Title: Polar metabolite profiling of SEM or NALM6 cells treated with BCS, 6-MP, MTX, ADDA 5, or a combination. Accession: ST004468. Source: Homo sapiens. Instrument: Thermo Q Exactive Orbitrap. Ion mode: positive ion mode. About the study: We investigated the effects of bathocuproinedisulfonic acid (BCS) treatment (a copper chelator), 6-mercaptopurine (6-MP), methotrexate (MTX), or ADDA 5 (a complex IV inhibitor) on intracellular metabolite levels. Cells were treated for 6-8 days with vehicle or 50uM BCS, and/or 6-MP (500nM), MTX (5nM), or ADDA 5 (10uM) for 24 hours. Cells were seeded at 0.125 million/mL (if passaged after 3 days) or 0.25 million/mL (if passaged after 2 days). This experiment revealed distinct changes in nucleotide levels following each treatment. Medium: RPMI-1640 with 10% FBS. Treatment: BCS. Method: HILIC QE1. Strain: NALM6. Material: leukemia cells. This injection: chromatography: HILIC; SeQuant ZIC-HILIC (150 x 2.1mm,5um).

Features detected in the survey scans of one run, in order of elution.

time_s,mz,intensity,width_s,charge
259,367.059,2.3e5,40,-
259,163.097,1.4e5,17,-
259,138.122,1.1e5,21,-
259,282.116,1.0e5,19,-
259,193.158,9.5e4,22,-
259,795.608,7.4e4,11,-
260,124.063,8.8e5,22,-
260,241.063,2.3e5,21,-
260,89.995,1.5e5,78,-
260,126.066,7.2e4,11,-
260,548.228,7.1e4,21,-
260,225.069,7.0e4,11,-
262,142.073,8.9e4,13,-
262,103.500,7.6e4,35,-
264,196.108,9.7e4,14,-
264,269.113,9.2e4,16,-
265,158.044,3.1e5,13,-
265,286.139,2.8e5,35,-
265,414.028,2.0e5,25,-
265,209.092,1.7e5,100,-
265,212.072,1.3e5,16,-
265,142.062,1.3e5,11,-
265,173.085,9.7e4,11,-
265,407.000,8.4e4,13,-
267,417.004,7.7e5,68,-
267,338.341,1.7e5,62,-
267,316.102,1.7e5,37,-
267,330.081,1.5e5,24,-
267,174.089,1.3e5,17,-
267,270.315,1.2e5,33,-
267,186.088,1.1e5,22,-
267,790.621,1.0e5,38,-
267,137.045,8.8e4,8,-
267,237.163,7.7e4,11,-
268,205.090,3.4e5,21,-
268,544.032,1.7e5,25,-
268,182.044,1.7e5,33,-
268,346.979,1.4e5,64,-
268,290.240,1.1e5,30,-
268,187.107,1.1e5,16,-
270,150.102,9.9e4,13,-
272,124.082,7.4e5,10,-
272,414.043,1.1e5,10,-
273,266.088,3.5e5,25,-
273,274.103,2.2e5,38,-
273,148.086,2.0e5,11,-
273,132.096,1.8e5,27,-
273,813.974,1.7e5,75,-
273,103.039,1.4e5,17,-
273,304.102,1.1e5,45,-
273,227.183,1.1e5,49,-
273,140.016,9.5e4,17,-
273,150.026,8.9e4,46,-
273,211.169,8.6e4,13,-
273,168.089,8.6e4,13,-
273,254.084,8.6e4,22,-
273,569.009,8.2e4,24,-
273,287.033,6.8e4,13,-
275,413.994,7.5e5,17,-
275,395.995,4.8e5,97,-
275,380.964,1.3e5,43,-
275,202.016,8.0e4,11,-
275,135.101,7.9e4,24,-
275,356.167,6.8e4,16,-
276,382.016,9.1e4,19,-
278,100.063,9.0e5,10,-
278,413.983,3.9e5,64,-
278,174.127,1.1e5,19,-
278,126.066,9.6e4,11,-
280,187.180,3.4e5,13,-
281,336.023,9.2e5,60,-
281,124.125,2.4e5,16,-
281,147.055,9.2e4,27,-
283,124.082,8.1e5,30,-
283,238.082,2.7e5,29,-
283,146.980,2.5e5,29,-
283,132.097,2.4e5,27,-
283,395.971,2.2e5,16,-
283,413.021,2.1e5,113,-
283,304.051,1.2e5,49,-
283,91.107,1.1e5,32,-
284,138.115,5.5e5,46,-
284,87.100,5.3e5,40,-
284,332.097,5.2e5,10,-
284,144.982,4.8e5,32,-
284,127.050,3.9e5,16,-
284,133.099,1.4e5,11,-
284,152.016,1.1e5,48,-
286,398.976,6.8e5,8,-
286,384.085,6.2e5,10,-
286,345.086,5.5e5,6,-
286,385.069,5.5e5,35,1
286,550.075,4.0e5,6,-
286,323.087,3.5e5,11,-
286,522.080,3.4e5,10,-
286,259.092,3.4e5,29,-
286,348.064,3.1e5,14,-
286,493.119,3.0e5,10,-
286,269.076,2.8e5,14,-
286,498.134,2.8e5,6,-
